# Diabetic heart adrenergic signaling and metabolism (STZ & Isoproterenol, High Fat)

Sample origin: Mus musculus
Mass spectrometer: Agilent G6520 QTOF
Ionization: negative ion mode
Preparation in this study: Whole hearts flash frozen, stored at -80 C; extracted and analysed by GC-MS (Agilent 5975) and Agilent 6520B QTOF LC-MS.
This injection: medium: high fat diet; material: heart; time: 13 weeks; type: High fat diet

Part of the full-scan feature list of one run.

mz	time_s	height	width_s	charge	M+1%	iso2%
480.286	1671	1.2e3	31	-	-	-
858.495	1671	1.2e3	49	-	-	-
807.467	1671	8.6e2	42	-	-	-
847.525	1672	1.4e3	6	-	-	-
369.214	1672	1.1e3	12	-	-	-
311.155	1672	1.1e3	32	-	-	-
262.990	1673	1.4e3	10	-	-	-
288.895	1673	1.2e3	22	-	-	-
971.470	1673	1.0e3	26	-	-	-
461.252	1674	8.9e2	12	-	-	-
776.125	1675	8.4e2	18	-	-	-
991.910	1675	8.2e2	24	-	-	-
589.146	1676	1.1e3	20	-	-	-
766.507	1676	9.1e2	35	-	-	-
884.504	1677	1.1e3	66	-	-	-
214.901	1677	9.2e2	5	-	-	-
759.533	1678	8.8e2	20	-	-	-
591.143	1678	8.5e2	12	-	-	-
330.965	1678	8.2e2	12	-	-	-
773.123	1680	2.2e3	31	-	-	-
134.885	1680	1.6e3	135	-	-	-
579.116	1680	1.0e3	26	1	55	-
958.191	1680	8.5e2	10	-	-	-
560.453	1681	3.0e3	68	-	-	-
861.507	1681	1.1e3	55	-	-	-
775.122	1682	1.6e3	33	1	51	-
577.113	1683	1.3e3	24	1	48	-
393.227	1683	8.7e2	22	-	-	-
832.496	1684	3.2e3	96	-	-	-
533.434	1684	1.8e3	69	1	38	-
765.500	1687	2.4e3	44	-	-	-
791.525	1687	1.7e3	5	-	-	-
774.124	1687	1.4e3	34	-	-	-
461.235	1688	1.7e3	29	-	-	-
575.093	1688	8.1e2	24	-	-	-
808.536	1690	1.6e3	23	-	-	-
862.517	1690	1.0e3	58	1	50	-
259.906	1690	9.6e2	16	-	-	-
445.206	1690	9.5e2	22	-	-	-
589.145	1691	1.6e3	25	-	-	-
925.476	1691	1.1e3	33	-	-	-
553.170	1691	1.1e3	22	1	43	-
670.488	1691	9.0e2	10	-	-	-
368.229	1691	8.4e2	15	-	-	-
146.019	1691	8.3e2	22	-	-	-
369.224	1692	1.3e3	36	-	-	-
644.475	1692	1.3e3	88	-	-	-
197.795	1692	8.1e2	39	-	-	-
739.473	1693	1.0e3	42	-	-	-
679.131	1693	1.0e3	46	-	-	-
392.271	1693	8.2e2	76	-	-	-
591.143	1694	1.0e3	13	1	48	-
590.148	1694	8.8e2	26	-	-	-
873.523	1695	1.6e3	74	-	-	-
839.529	1695	1.3e3	116	-	-	-
120.031	1695	8.5e2	22	-	-	-
924.474	1696	3.3e3	34	-	-	-
259.908	1696	8.8e2	107	-	-	-
792.544	1697	1.7e3	67	-	-	-
865.544	1697	1.5e3	100	-	-	-
391.270	1700	2.9e3	66	-	-	-
521.086	1700	1.1e3	69	-	-	-
808.530	1701	1.8e3	9	-	-	-
535.447	1701	8.6e2	8	-	-	-
864.541	1702	2.3e3	117	-	-	-
681.130	1702	1.3e3	43	-	-	-
465.280	1702	1.0e3	18	-	-	-
325.012	1702	9.4e2	12	-	-	-
463.122	1702	8.2e2	17	-	-	-
433.273	1702	8.1e2	20	-	-	-
332.254	1703	1.3e3	32	-	-	-
791.512	1704	2.3e3	16	-	-	-
602.213	1704	9.8e2	28	-	-	-
724.466	1704	8.2e2	10	-	-	-
797.509	1705	1.6e3	100	-	-	-
257.910	1706	1.3e3	69	-	-	-
858.496	1707	9.9e2	20	-	-	-
728.494	1707	9.2e2	68	-	-	-
810.484	1707	8.7e2	17	-	-	-
991.916	1708	8.9e2	136	-	-	-
838.526	1710	2.3e3	176	-	-	-
782.471	1710	1.2e3	50	-	-	-
781.469	1710	8.6e2	25	-	-	-
445.209	1711	1.0e3	31	-	-	-
649.338	1712	2.3e3	32	1	43	-
367.226	1713	2.5e3	60	-	-	-
848.519	1713	1.6e3	56	-	-	-
325.016	1713	1.1e3	45	-	-	-
233.030	1713	8.6e2	14	-	-	-
629.520	1714	9.0e2	13	-	-	-
893.575	1715	2.6e3	116	-	-	-
791.499	1716	3.0e3	39	-	-	-
520.090	1716	9.3e2	41	-	-	-
769.491	1717	8.1e2	30	-	-	-
808.520	1718	2.5e3	16	-	-	-
461.245	1718	9.5e2	23	-	-	-
330.962	1718	8.8e2	67	-	-	-
194.895	1719	1.3e3	5	-	-	-
814.505	1719	8.1e2	126	-	-	-
696.149	1720	2.6e3	36	-	-	-
802.513	1720	8.1e2	15	-	-	-
809.510	1721	1.8e3	31	-	-	-
698.148	1721	1.4e3	37	-	-	-
793.536	1721	1.2e3	25	-	-	-
247.031	1721	1.0e3	27	-	-	-
194.900	1722	1.4e3	9	-	-	-
866.546	1722	1.0e3	103	-	-	-
660.174	1723	1.5e3	30	1	62	20
778.502	1723	8.6e2	40	-	-	-
892.572	1724	4.3e3	122	-	-	-
697.146	1724	3.0e3	35	-	-	-
443.223	1725	1.0e3	42	-	-	-
759.528	1725	9.9e2	8	-	-	-
325.013	1725	9.3e2	43	-	-	-
711.198	1726	1.2e3	29	-	-	-
732.481	1726	1.1e3	55	-	-	-
256.223	1726	1.1e3	34	-	-	-
873.539	1728	1.3e3	8	-	-	-
670.494	1728	8.8e2	57	1	51	-
659.172	1729	2.4e3	26	-	-	-
535.449	1729	1.3e3	50	-	-	-
710.201	1729	1.0e3	46	-	-	-
732.493	1729	1.0e3	10	-	-	-
808.516	1730	3.1e3	37	-	-	-
779.464	1730	1.1e3	46	-	-	-
465.102	1732	1.2e3	10	-	-	-
744.524	1733	9.9e2	81	-	-	-
768.502	1734	1.1e3	84	-	-	-
938.964	1734	9.8e2	324	-	-	-
673.225	1734	9.1e2	30	-	-	-
433.271	1734	8.7e2	4	-	-	-
561.464	1736	3.2e3	62	1	50	14
745.474	1736	8.8e2	13	-	-	-
233.030	1736	8.2e2	18	-	-	-
709.199	1737	1.7e3	39	-	-	-
779.474	1739	1.1e3	21	1	49	-
761.492	1739	1.1e3	28	-	-	-
430.954	1741	9.5e2	75	-	-	-
816.520	1741	9.4e2	26	-	-	-
194.894	1741	8.4e2	7	-	-	-
325.018	1742	9.3e2	13	-	-	-
784.502	1743	1.2e3	6	-	-	-
755.457	1744	1.1e3	119	-	-	-
781.468	1744	8.1e2	11	-	-	-
784.489	1745	1.3e3	18	-	-	-
629.520	1745	1.0e3	37	-	-	-
674.457	1746	9.8e2	99	-	-	-
701.479	1746	8.3e2	22	-	-	-
833.497	1747	1.2e3	6	-	-	-
422.213	1747	8.4e2	44	-	-	-
630.517	1749	1.0e3	41	-	-	-
285.086	1749	9.0e2	7	-	-	-
275.091	1749	8.2e2	45	-	-	-
248.960	1750	1.2e3	64	-	-	-
280.967	1750	8.7e2	34	-	-	-
924.473	1751	2.1e3	30	1	70	-
809.527	1751	1.3e3	18	-	-	-
247.032	1751	9.4e2	23	-	-	-
793.542	1752	1.1e3	10	-	-	-
732.478	1752	9.8e2	11	-	-	-
768.497	1753	1.0e3	45	-	-	-
779.465	1753	8.1e2	24	-	-	-
330.961	1754	9.6e2	52	-	-	-
247.036	1755	8.0e2	32	-	-	-
923.470	1756	3.7e3	28	-	-	-
462.238	1756	1.0e3	23	1	35	-
784.501	1756	8.3e2	9	-	-	-
461.230	1757	2.6e3	27	2	57	-
808.533	1757	2.2e3	9	-	-	-
728.497	1758	9.4e2	70	-	-	-
389.290	1759	1.5e3	71	-	-	-
793.532	1760	8.4e2	9	-	-	-
810.503	1762	1.1e3	48	-	-	-
823.526	1762	9.3e2	35	-	-	-
800.514	1762	8.5e2	44	-	-	-
848.542	1763	1.2e3	50	-	-	-
561.460	1766	1.6e3	13	-	-	-
208.059	1768	8.7e2	101	-	-	-
945.471	1769	2.1e3	65	-	-	-
621.279	1770	1.2e3	60	-	-	-
873.545	1770	9.0e2	23	-	-	-
407.138	1772	8.1e2	28	-	-	-
968.515	1773	1.3e3	61	-	-	-
289.044	1773	9.4e2	127	-	-	-
430.957	1773	9.0e2	13	-	-	-
329.271	1774	2.5e3	63	-	-	-
809.540	1774	1.3e3	13	-	-	-
732.487	1774	8.7e2	24	-	-	-
793.541	1776	1.0e3	23	-	-	-
943.473	1778	3.1e3	81	1	62	-
380.957	1779	1.3e3	77	-	-	-
248.959	1779	1.2e3	24	-	-	-
967.512	1780	1.9e3	69	-	-	-
989.487	1782	9.0e2	59	-	-	-
907.497	1783	3.8e3	78	1	63	-
946.473	1783	1.1e3	27	-	-	-
232.911	1783	8.8e2	11	-	-	-
745.452	1784	8.4e2	7	-	-	-
832.253	1786	2.0e3	71	1	48	28
799.517	1787	1.8e3	72	-	-	-
